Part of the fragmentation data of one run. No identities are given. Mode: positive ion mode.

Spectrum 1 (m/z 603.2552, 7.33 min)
[427.671]=50; [395.056]=32; [393.291]=46; [367.148]=77; [367.099]=80; [366.137]=237; [365.132]=1000; [365.073]=35; [364.979]=46; [363.125]=117; [338.095]=68; [337.113]=325; [303.171]=77; [291.131]=65; [275.118]=62; [265.282]=39; [265.222]=71; [262.112]=99; [261.111]=443; [261.023]=27; [247.234]=117; [243.108]=73; [214.114]=91

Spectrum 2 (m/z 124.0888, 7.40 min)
[124.087]=1000; [124.035]=126; [123.108]=89; [123.046]=102

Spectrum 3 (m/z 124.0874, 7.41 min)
[124.087]=1000; [115.961]=89; [82.068]=94

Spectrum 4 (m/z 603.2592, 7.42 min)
[601.315]=80; [601.235]=57; [569.172]=37; [567.039]=53; [557.965]=43; [552.355]=51; [543.118]=67; [466.283]=43; [407.017]=30; [395.075]=84; [367.132]=63; [366.142]=325; [366.103]=105; [365.418]=26; [365.136]=1000; [365.071]=166; [337.108]=157; [295.228]=53; [291.033]=42; [265.119]=53; [262.098]=53; [261.111]=356; [261.071]=94; [255.065]=55; [233.079]=229; [217.079]=68; [191.067]=42

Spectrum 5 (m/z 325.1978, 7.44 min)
[325.194]=1000; [303.302]=94; [283.259]=198; [277.109]=97; [265.257]=222; [263.120]=141; [255.073]=83; [247.241]=78; [241.208]=170; [191.047]=109; [177.159]=104; [163.152]=101; [113.119]=90; [113.030]=116

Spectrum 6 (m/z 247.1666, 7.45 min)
[230.186]=114; [165.116]=184; [125.098]=150; [124.082]=1000; [124.051]=187

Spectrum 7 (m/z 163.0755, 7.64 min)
[163.074]=1000; [105.035]=215

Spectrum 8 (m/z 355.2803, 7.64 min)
[355.279]=1000; [353.271]=138; [340.865]=69; [337.200]=115; [333.315]=127; [331.371]=63; [331.307]=611; [331.263]=228; [331.197]=72; [314.289]=176; [313.282]=257; [273.206]=158; [235.141]=156; [141.105]=150; [131.049]=118; [100.121]=167

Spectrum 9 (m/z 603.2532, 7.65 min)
[601.393]=52; [462.194]=27; [368.152]=28; [366.144]=217; [366.112]=147; [365.138]=1000; [338.124]=48; [337.097]=347; [337.062]=38; [337.016]=35; [266.281]=34; [263.134]=37; [262.117]=68; [261.108]=141; [234.068]=42; [233.078]=89; [125.134]=24

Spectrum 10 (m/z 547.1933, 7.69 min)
[430.346]=23; [339.108]=58; [338.099]=194; [337.103]=1000; [337.020]=64; [261.091]=24; [234.028]=20; [233.078]=106; [233.027]=21; [171.089]=24

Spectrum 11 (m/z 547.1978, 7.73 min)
[338.104]=147; [337.103]=1000; [337.041]=35; [233.073]=129; [218.958]=31; [107.990]=30

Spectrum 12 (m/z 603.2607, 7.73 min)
[603.263]=56; [586.293]=30; [395.067]=47; [379.095]=55; [369.121]=33; [367.147]=35; [367.101]=60; [366.137]=247; [366.082]=23; [365.134]=1000; [365.083]=62; [365.052]=58; [365.000]=33; [338.128]=36; [338.109]=27; [338.020]=31; [337.105]=163; [336.967]=51; [327.977]=39; [263.109]=21; [262.113]=73; [261.109]=312; [261.065]=57; [233.086]=65; [233.064]=40; [206.118]=38

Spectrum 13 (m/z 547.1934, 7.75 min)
[338.101]=189; [337.105]=1000; [335.167]=20; [307.144]=28; [305.842]=23; [233.079]=160; [233.042]=22; [231.097]=21; [160.987]=22

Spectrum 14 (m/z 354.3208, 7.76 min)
[352.141]=105; [352.056]=191; [336.216]=164; [332.306]=263; [331.300]=1000; [328.893]=53; [314.273]=155; [313.293]=135; [283.245]=151; [283.126]=99; [262.094]=118; [243.968]=158; [239.273]=109; [222.054]=125; [147.084]=474; [145.100]=122; [143.111]=125; [113.077]=82; [110.148]=92; [95.019]=243

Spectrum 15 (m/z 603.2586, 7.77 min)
[588.350]=49; [568.184]=40; [409.013]=66; [397.011]=42; [392.736]=39; [367.951]=26; [366.144]=227; [366.103]=68; [365.137]=1000; [365.044]=71; [337.106]=187; [337.077]=136; [292.139]=85; [291.124]=76; [262.110]=113; [261.103]=360; [261.035]=110; [243.098]=54; [233.084]=195; [201.040]=68

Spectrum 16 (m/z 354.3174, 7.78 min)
[354.319]=1000; [350.339]=160; [350.315]=126; [349.761]=44; [349.300]=274; [349.233]=132; [348.843]=63; [332.298]=302; [331.966]=35; [331.301]=940; [331.253]=220; [329.903]=91; [314.301]=116; [313.298]=217; [313.179]=186; [301.261]=154; [295.276]=126; [273.233]=251; [226.985]=214; [222.030]=167; [216.923]=242; [167.093]=154; [157.107]=271; [135.079]=145; [95.017]=189

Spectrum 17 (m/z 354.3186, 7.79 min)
[354.317]=811; [349.311]=135; [334.384]=35; [333.312]=61; [333.263]=124; [332.292]=167; [331.762]=24; [331.303]=1000; [331.235]=74; [331.040]=58; [329.267]=117; [315.185]=109; [315.097]=44; [313.284]=90; [296.202]=69; [270.085]=120; [246.232]=74; [240.092]=106; [240.047]=52; [221.136]=69; [170.138]=43; [158.970]=76; [145.107]=38; [117.074]=61; [113.017]=87; [97.065]=87

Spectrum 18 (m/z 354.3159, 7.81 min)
[352.363]=134; [352.305]=183; [350.290]=240; [349.309]=126; [332.300]=618; [332.251]=126; [331.304]=1000; [331.269]=328; [331.221]=214; [314.299]=244; [294.251]=134; [267.124]=114; [253.281]=160; [234.089]=202; [190.113]=137; [125.133]=191; [109.104]=61; [99.067]=256

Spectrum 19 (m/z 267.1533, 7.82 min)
[265.141]=538; [251.110]=1000; [249.139]=904; [209.115]=1000; [105.018]=673

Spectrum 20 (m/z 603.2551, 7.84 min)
[600.427]=96; [600.396]=65; [403.142]=23; [389.248]=23; [368.690]=119; [367.139]=70; [366.142]=420; [365.312]=43; [365.128]=1000; [365.088]=193; [338.107]=61; [337.105]=559; [293.139]=59; [291.158]=74; [289.215]=121; [263.206]=38; [261.101]=330; [261.055]=88; [255.220]=121; [173.140]=83

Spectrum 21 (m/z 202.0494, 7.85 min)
[202.050]=1000; [87.028]=182

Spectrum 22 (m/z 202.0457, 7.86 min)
[202.047]=1000; [201.111]=77; [201.075]=117; [201.047]=135

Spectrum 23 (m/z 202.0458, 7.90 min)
[202.043]=1000; [178.965]=106

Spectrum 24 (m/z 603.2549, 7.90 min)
[601.196]=62; [531.260]=30; [416.090]=41; [395.081]=41; [395.032]=41; [367.138]=60; [366.151]=145; [366.122]=209; [366.079]=61; [366.044]=38; [365.916]=29; [365.137]=1000; [338.113]=55; [337.106]=188; [289.129]=51; [263.093]=59; [262.119]=41; [261.114]=261; [260.097]=61; [233.074]=96

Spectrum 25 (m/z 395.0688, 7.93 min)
[393.267]=87; [379.312]=85; [338.106]=400; [337.104]=1000; [337.069]=310; [330.327]=79; [303.189]=120; [261.116]=159; [221.154]=115; [191.063]=115; [80.949]=51

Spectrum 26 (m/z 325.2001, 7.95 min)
[323.170]=662; [284.253]=938; [268.737]=262; [265.239]=1000; [223.132]=800

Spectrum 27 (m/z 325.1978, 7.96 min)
[325.194]=1000; [323.184]=97; [283.259]=92; [269.132]=68; [265.119]=153; [85.104]=124; [83.089]=144

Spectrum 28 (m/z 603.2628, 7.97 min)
[571.087]=42; [487.596]=31; [389.023]=48; [367.214]=30; [366.415]=31; [366.137]=231; [366.098]=36; [365.894]=55; [365.134]=1000; [351.108]=46; [341.021]=33; [337.114]=57; [336.962]=42; [293.165]=56; [291.098]=65; [289.122]=89; [289.015]=25; [263.115]=53; [262.118]=77; [261.114]=231; [261.073]=44; [233.073]=116; [231.069]=35

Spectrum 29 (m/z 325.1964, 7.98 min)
[325.199]=1000; [284.908]=36; [283.259]=155; [249.190]=34; [191.068]=150; [177.121]=31; [173.983]=113; [121.102]=134; [90.976]=165

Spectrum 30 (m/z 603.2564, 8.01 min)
[526.695]=42; [479.227]=53; [445.933]=38; [397.206]=45; [397.038]=37; [396.076]=38; [389.890]=38; [366.147]=134; [366.099]=110; [365.995]=41; [365.429]=21; [365.137]=1000; [365.003]=40; [364.197]=27; [363.869]=24; [337.095]=123; [336.923]=49; [291.138]=41; [263.109]=79; [262.094]=36; [262.049]=57; [261.113]=252; [259.140]=52; [233.076]=94; [233.050]=45; [205.052]=66

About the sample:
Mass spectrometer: maXis
Sample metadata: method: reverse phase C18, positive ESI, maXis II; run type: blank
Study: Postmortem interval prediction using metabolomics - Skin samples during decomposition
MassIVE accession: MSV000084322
